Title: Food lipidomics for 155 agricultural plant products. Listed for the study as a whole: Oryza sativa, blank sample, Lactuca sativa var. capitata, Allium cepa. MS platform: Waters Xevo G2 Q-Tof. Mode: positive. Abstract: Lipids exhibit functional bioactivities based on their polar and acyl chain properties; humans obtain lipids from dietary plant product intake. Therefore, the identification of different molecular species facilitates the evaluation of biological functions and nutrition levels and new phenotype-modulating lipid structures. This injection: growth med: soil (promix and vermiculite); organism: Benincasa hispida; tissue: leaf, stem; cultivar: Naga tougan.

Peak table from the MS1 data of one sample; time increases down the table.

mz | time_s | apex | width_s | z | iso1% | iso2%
694.6401 | 394 | 1.5e3 | 9 | - | - | -
784.6551 | 394 | 8.8e2 | 16 | 1 | 34 | -
824.7193 | 394 | 3.2e2 | 8 | - | - | -
812.6483 | 395 | 8.6e2 | 5 | - | - | -
896.7126 | 395 | 4.1e2 | 10 | - | - | -
575.5037 | 395 | 3.7e2 | 6 | - | - | -
1438.9592 | 395 | 3.6e2 | 7 | - | - | -
517.4973 | 396 | 1.4e3 | 5 | - | - | -
1445.9564 | 396 | 1.4e3 | 7 | - | - | -
780.5468 | 396 | 9.6e2 | 14 | - | - | -
111.0914 | 396 | 8.1e2 | 8 | - | - | -
696.6540 | 396 | 5.8e2 | 7 | - | - | -
1436.9574 | 396 | 5.4e2 | 13 | - | - | -
427.3710 | 396 | 4.6e2 | 6 | - | - | -
279.1604 | 396 | 4.3e2 | 9 | - | - | -
207.1548 | 396 | 3.8e2 | 10 | - | - | -
1446.9772 | 397 | 9.3e2 | 7 | - | - | -
896.5499 | 397 | 7.7e2 | 9 | - | - | -
903.5581 | 397 | 6.4e2 | 5 | - | - | -
983.8115 | 397 | 5.6e2 | 5 | - | - | -
787.6056 | 397 | 3.7e2 | 7 | - | - | -
1032.8015 | 397 | 1.7e3 | 5 | - | - | -
568.5711 | 397 | 9.6e2 | 4 | - | - | -
688.4790 | 397 | 9.5e2 | 6 | - | - | -
155.1168 | 397 | 7.3e2 | 12 | - | - | -
689.4944 | 397 | 5.2e2 | 7 | - | - | -
726.6952 | 397 | 4.1e2 | 6 | - | - | -
597.4834 | 397 | 3.5e2 | 7 | - | - | -
1032.8187 | 398 | 1.7e3 | 6 | 1 | 66 | -
1446.9582 | 398 | 9.4e2 | 10 | 1 | 48 | -
871.7100 | 398 | 8.9e2 | 4 | - | - | -
544.5444 | 398 | 8.1e2 | 8 | - | - | -
716.5267 | 398 | 6.6e2 | 9 | - | - | -
863.7520 | 398 | 5.3e2 | 3 | - | - | -
902.7893 | 398 | 5.2e2 | 7 | - | - | -
909.5273 | 398 | 5.0e2 | 6 | - | - | -
781.5660 | 398 | 4.6e2 | 8 | - | - | -
518.4903 | 398 | 4.0e2 | 6 | - | - | -
898.7009 | 398 | 3.8e2 | 6 | - | - | -
865.6859 | 399 | 1.1e3 | 7 | - | - | -
824.6830 | 399 | 9.7e2 | 15 | 1 | 78 | -
892.5343 | 399 | 8.9e2 | 12 | - | - | -
1006.8160 | 399 | 6.3e2 | 5 | - | - | -
947.7681 | 399 | 4.5e2 | 5 | - | - | -
881.6436 | 399 | 4.0e2 | 4 | - | - | -
429.3153 | 400 | 9.6e2 | 5 | - | - | -
874.7465 | 400 | 7.7e2 | 5 | 1 | 26 | -
866.6764 | 400 | 6.5e2 | 5 | - | - | -
623.5876 | 400 | 5.8e2 | 3 | - | - | -
392.2844 | 400 | 5.2e2 | 14 | - | - | -
757.5657 | 400 | 4.9e2 | 6 | - | - | -
595.4725 | 400 | 4.6e2 | 3 | - | - | -
823.6738 | 400 | 4.2e2 | 5 | - | - | -
866.7140 | 400 | 3.7e2 | 6 | - | - | -
895.5317 | 401 | 1.1e3 | 2 | - | - | -
783.6337 | 401 | 1.0e3 | 3 | - | - | -
880.6265 | 401 | 6.6e2 | 6 | - | - | -
545.5459 | 401 | 6.1e2 | 6 | - | - | -
897.5471 | 401 | 5.3e2 | 3 | - | - | -
930.7763 | 401 | 4.4e2 | 3 | - | - | -
785.5901 | 401 | 4.1e2 | 10 | - | - | -
551.4207 | 401 | 3.8e2 | 5 | - | - | -
142.1228 | 401 | 3.2e2 | 11 | - | - | -
759.5647 | 401 | 8.5e2 | 14 | - | - | -
760.5788 | 401 | 6.0e2 | 8 | 1 | 46 | -
782.5760 | 401 | 5.4e2 | 5 | - | - | -
797.7520 | 401 | 3.9e2 | 3 | - | - | -
870.6792 | 401 | 8.3e2 | 5 | - | - | -
1466.0039 | 401 | 6.2e2 | 7 | - | - | -
888.7599 | 401 | 5.7e2 | 5 | - | - | -
536.5052 | 401 | 5.5e2 | 6 | - | - | -
895.5556 | 401 | 5.5e2 | 7 | - | - | -
784.5899 | 401 | 5.0e2 | 7 | - | - | -
766.7207 | 401 | 4.4e2 | 7 | - | - | -
199.1723 | 401 | 4.2e2 | 9 | - | - | -
713.4937 | 401 | 4.2e2 | 19 | - | - | -
536.4414 | 401 | 4.1e2 | 9 | - | - | -
689.5059 | 401 | 3.7e2 | 3 | - | - | -
708.6857 | 402 | 7.8e2 | 4 | 1 | 72 | -
714.5002 | 402 | 5.6e2 | 3 | - | - | -
694.5777 | 402 | 4.8e2 | 4 | - | - | -
167.0316 | 402 | 4.7e2 | 13 | - | - | -
710.4865 | 402 | 4.5e2 | 8 | - | - | -
623.6001 | 402 | 4.0e2 | 3 | - | - | -
960.6714 | 402 | 4.0e2 | 3 | - | - | -
1077.8469 | 402 | 3.5e2 | 2 | - | - | -
535.5058 | 402 | 1.4e3 | 8 | 1 | 44 | -
1461.0013 | 402 | 5.7e2 | 3 | - | - | -
1026.8213 | 402 | 4.3e2 | 5 | - | - | -
781.5541 | 402 | 4.2e2 | 12 | - | - | -
886.7117 | 402 | 3.8e2 | 3 | - | - | -
912.7585 | 402 | 3.4e2 | 5 | - | - | -
929.6117 | 403 | 7.7e2 | 4 | 1 | 64 | -
111.0941 | 403 | 4.9e2 | 11 | - | - | -
125.1018 | 403 | 4.6e2 | 4 | - | - | -
759.5809 | 403 | 9.1e2 | 7 | - | - | -
188.9593 | 403 | 8.5e2 | 63 | - | - | -
114.0919 | 403 | 5.9e2 | 23 | - | - | -
1467.9229 | 403 | 5.4e2 | 13 | - | - | -
907.5052 | 403 | 5.2e2 | 3 | - | - | -
